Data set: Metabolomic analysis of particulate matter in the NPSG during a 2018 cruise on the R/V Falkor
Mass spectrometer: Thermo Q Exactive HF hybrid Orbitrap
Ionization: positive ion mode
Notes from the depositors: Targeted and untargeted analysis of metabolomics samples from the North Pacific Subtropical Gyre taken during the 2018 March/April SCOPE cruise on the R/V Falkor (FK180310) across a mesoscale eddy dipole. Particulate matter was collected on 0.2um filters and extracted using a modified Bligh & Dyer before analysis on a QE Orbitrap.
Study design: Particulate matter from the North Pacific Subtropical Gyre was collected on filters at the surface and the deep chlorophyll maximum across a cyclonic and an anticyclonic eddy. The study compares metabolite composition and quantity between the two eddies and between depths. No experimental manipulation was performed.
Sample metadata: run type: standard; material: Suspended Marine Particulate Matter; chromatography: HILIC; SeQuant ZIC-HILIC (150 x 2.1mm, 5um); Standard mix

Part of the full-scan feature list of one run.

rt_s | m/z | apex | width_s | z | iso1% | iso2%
1221 | 220.920 | 6.1e4 | 78 | - | - | -
1221 | 165.030 | 4.1e4 | 83 | - | - | -
1221 | 228.069 | 3.0e4 | 26 | - | - | -
1222 | 183.032 | 4.8e4 | 7 | - | - | -
1222 | 289.958 | 3.3e4 | 35 | - | - | -
1223 | 180.960 | 3.7e4 | 37 | - | - | -
1223 | 151.075 | 3.6e4 | 23 | - | - | -
1223 | 188.942 | 3.3e4 | 8 | - | - | -
1223 | 202.040 | 3.1e4 | 35 | - | - | -
1224 | 244.935 | 1.0e5 | 54 | 1 | 22 | -
1224 | 154.948 | 1.0e5 | 116 | - | - | -
1224 | 98.991 | 7.7e4 | 6 | - | - | -
1224 | 378.212 | 4.1e4 | 25 | - | - | -
1224 | 159.008 | 3.4e4 | 36 | - | - | -
1225 | 304.923 | 3.3e4 | 23 | - | - | -
1225 | 411.989 | 3.2e4 | 17 | - | - | -
1225 | 161.999 | 3.1e4 | 25 | - | - | -
1226 | 220.990 | 5.3e4 | 65 | - | - | -
1226 | 221.987 | 4.5e4 | 69 | - | - | -
1227 | 178.963 | 8.7e4 | 106 | - | - | -
1227 | 303.959 | 6.5e4 | 49 | - | - | -
1227 | 84.045 | 3.1e4 | 12 | - | - | -
1227 | 111.067 | 3.1e4 | 52 | - | - | -
1228 | 245.969 | 4.3e4 | 96 | - | - | -
1228 | 179.964 | 3.6e4 | 27 | - | - | -
1228 | 98.991 | 8.1e4 | 11 | - | - | -
1228 | 140.017 | 5.7e4 | 63 | - | - | -
1228 | 183.036 | 5.1e4 | 21 | - | - | -
1228 | 163.133 | 3.1e4 | 11 | - | - | -
1229 | 261.946 | 3.8e4 | 46 | - | - | -
1229 | 128.082 | 3.2e4 | 93 | - | - | -
1229 | 269.974 | 3.2e4 | 22 | - | - | -
1229 | 289.000 | 3.2e4 | 46 | - | - | -
1229 | 102.128 | 3.0e4 | 53 | - | - | -
1230 | 313.144 | 3.2e4 | 30 | - | - | -
1230 | 227.298 | 3.1e4 | 16 | - | - | -
1231 | 290.269 | 3.2e4 | 24 | - | - | -
1233 | 416.978 | 3.8e4 | 28 | - | - | -
1233 | 115.059 | 3.7e4 | 8 | - | - | -
1236 | 192.954 | 3.9e4 | 58 | - | - | -
1236 | 187.144 | 3.5e4 | 78 | - | - | -
1236 | 438.998 | 3.3e4 | 15 | - | - | -
1236 | 172.958 | 3.1e4 | 28 | - | - | -
1236 | 136.971 | 3.1e4 | 24 | - | - | -
1237 | 253.965 | 8.7e4 | 109 | - | - | -
1237 | 211.097 | 3.2e4 | 16 | - | - | -
1238 | 496.918 | 3.1e4 | 16 | - | - | -
1238 | 165.064 | 8.8e4 | 8 | - | - | -
1239 | 244.191 | 3.3e4 | 23 | - | - | -
1239 | 151.087 | 3.2e4 | 9 | - | - | -
1239 | 353.981 | 3.2e4 | 37 | - | - | -
1239 | 278.212 | 3.1e4 | 19 | - | - | -
1240 | 115.087 | 3.8e4 | 53 | - | - | -
1241 | 183.032 | 4.7e4 | 8 | - | - | -
1241 | 179.054 | 3.9e4 | 9 | - | - | -
1241 | 123.394 | 3.8e4 | 17 | - | - | -
1241 | 85.051 | 3.6e4 | 117 | - | - | -
1241 | 102.536 | 3.4e4 | 36 | - | - | -
1241 | 136.000 | 3.3e4 | 18 | - | - | -
1241 | 356.280 | 3.0e4 | 12 | - | - | -
1242 | 213.149 | 3.1e4 | 12 | - | - | -
1242 | 151.123 | 3.1e4 | 13 | - | - | -
1244 | 362.217 | 3.7e4 | 51 | - | - | -
1244 | 218.955 | 3.5e4 | 30 | - | - | -
1244 | 172.133 | 3.1e4 | 56 | - | - | -
1245 | 115.095 | 3.7e4 | 65 | - | - | -
1249 | 211.097 | 3.4e4 | 5 | - | - | -
1249 | 503.912 | 3.1e4 | 11 | - | - | -
1249 | 116.953 | 3.0e4 | 29 | - | - | -
1253 | 140.017 | 4.2e4 | 16 | - | - | -
1253 | 129.091 | 3.6e4 | 39 | - | - | -
1253 | 153.128 | 3.1e4 | 8 | - | - | -
1254 | 220.990 | 4.2e4 | 37 | - | - | -
1255 | 115.557 | 3.8e4 | 56 | - | - | -
1255 | 313.143 | 3.3e4 | 21 | - | - | -
1258 | 142.035 | 3.0e4 | 20 | - | - | -
1258 | 222.057 | 3.8e4 | 38 | - | - | -
1259 | 136.000 | 4.9e4 | 43 | - | - | -
1259 | 117.989 | 4.1e4 | 57 | - | - | -
1259 | 191.957 | 3.9e4 | 74 | - | - | -
1259 | 256.264 | 3.6e4 | 57 | - | - | -
1259 | 197.154 | 3.2e4 | 41 | - | - | -
1259 | 322.186 | 3.0e4 | 49 | - | - | -
1260 | 172.958 | 3.4e4 | 10 | - | - | -
1260 | 183.994 | 3.3e4 | 44 | - | - | -
1260 | 241.155 | 3.2e4 | 24 | - | - | -
1260 | 151.075 | 3.1e4 | 12 | - | - | -
1261 | 99.532 | 7.5e4 | 76 | - | - | -
1261 | 140.082 | 6.3e4 | 9 | - | - | -
1261 | 229.144 | 3.3e4 | 52 | - | - | -
1262 | 214.971 | 8.1e4 | 59 | - | - | -
1262 | 122.970 | 5.3e4 | 22 | - | - | -
1262 | 354.978 | 3.7e4 | 51 | - | - | -
1262 | 243.123 | 3.7e4 | 43 | - | - | -
1262 | 90.055 | 3.5e4 | 46 | - | - | -
1263 | 130.933 | 7.9e4 | 76 | - | - | -
1263 | 98.978 | 5.5e4 | 36 | - | - | -
1263 | 187.097 | 3.9e4 | 129 | - | - | -
1264 | 416.979 | 3.1e4 | 17 | - | - | -
1264 | 153.055 | 3.0e4 | 39 | - | - | -
1264 | 257.138 | 3.0e4 | 17 | - | - | -
1265 | 232.119 | 3.3e4 | 33 | - | - | -
1266 | 112.087 | 5.0e4 | 128 | - | - | -
1266 | 84.019 | 3.2e4 | 24 | - | - | -
1267 | 140.017 | 3.0e4 | 4 | - | - | -
1268 | 122.689 | 5.0e4 | 43 | - | - | -
1269 | 123.394 | 4.7e4 | 36 | - | - | -
1269 | 228.232 | 3.7e4 | 78 | - | - | -
1269 | 380.228 | 3.0e4 | 10 | - | - | -
1270 | 215.972 | 3.8e4 | 30 | - | - | -
1270 | 166.086 | 3.0e4 | 24 | - | - | -
1270 | 134.963 | 3.0e4 | 33 | - | - | -
1272 | 72.045 | 3.0e4 | 46 | - | - | -
1273 | 123.010 | 4.6e4 | 18 | - | - | -
1273 | 240.986 | 4.4e4 | 43 | - | - | -
1273 | 320.207 | 3.4e4 | 13 | - | - | -
1273 | 123.142 | 3.4e4 | 9 | - | - | -
1274 | 145.934 | 4.8e4 | 106 | - | - | -
1274 | 159.008 | 3.4e4 | 43 | - | - | -
1274 | 115.059 | 3.1e4 | 11 | - | - | -
1274 | 225.038 | 3.0e4 | 25 | - | - | -
1275 | 226.034 | 3.6e4 | 35 | - | - | -
1275 | 525.895 | 3.2e4 | 25 | - | - | -
1276 | 498.951 | 3.6e4 | 67 | - | - | -
1276 | 211.097 | 3.4e4 | 16 | - | - | -
1276 | 438.998 | 3.2e4 | 33 | - | - | -
1276 | 356.280 | 3.1e4 | 13 | - | - | -
1276 | 503.913 | 3.0e4 | 16 | - | - | -
1277 | 83.018 | 1.0e5 | 24 | - | - | -
1277 | 212.938 | 6.9e4 | 45 | - | - | -
1277 | 144.031 | 4.9e4 | 69 | - | - | -
1277 | 161.013 | 4.2e4 | 52 | - | - | -
1277 | 227.300 | 3.2e4 | 10 | - | - | -
1277 | 172.958 | 3.1e4 | 12 | - | - | -
1277 | 186.113 | 3.0e4 | 52 | - | - | -
1278 | 104.908 | 7.6e4 | 191 | - | - | -
1278 | 136.087 | 4.6e4 | 185 | - | - | -
1278 | 249.185 | 3.7e4 | 46 | - | - | -
1278 | 202.005 | 3.1e4 | 15 | - | - | -
1279 | 136.996 | 4.4e4 | 59 | - | - | -
1279 | 161.096 | 3.0e4 | 36 | - | - | -
1280 | 415.982 | 4.7e4 | 40 | - | - | -
1280 | 183.995 | 3.7e4 | 23 | - | - | -
1280 | 140.017 | 3.6e4 | 22 | - | - | -
1280 | 213.112 | 3.3e4 | 19 | - | - | -
1280 | 454.961 | 3.2e4 | 19 | - | - | -
1280 | 228.069 | 3.2e4 | 43 | - | - | -
1280 | 169.122 | 3.1e4 | 21 | - | - | -
1281 | 199.181 | 4.0e4 | 22 | - | - | -
1281 | 239.128 | 3.9e4 | 75 | - | - | -
1281 | 289.000 | 3.3e4 | 28 | - | - | -
1282 | 60.056 | 6.3e4 | 83 | - | - | -
1283 | 122.970 | 5.6e4 | 22 | - | - | -
1284 | 276.144 | 3.2e4 | 14 | - | - | -
1285 | 246.170 | 3.3e4 | 22 | - | - | -
1285 | 156.102 | 3.0e4 | 13 | - | - | -
1286 | 182.078 | 1.0e5 | 399 | - | - | -
1286 | 115.557 | 3.1e4 | 5 | - | - | -
1286 | 279.159 | 3.1e4 | 14 | - | - | -
1289 | 119.036 | 9.2e4 | 182 | - | - | -
1289 | 98.991 | 7.5e4 | 6 | - | - | -
1289 | 129.091 | 3.0e4 | 5 | - | - | -
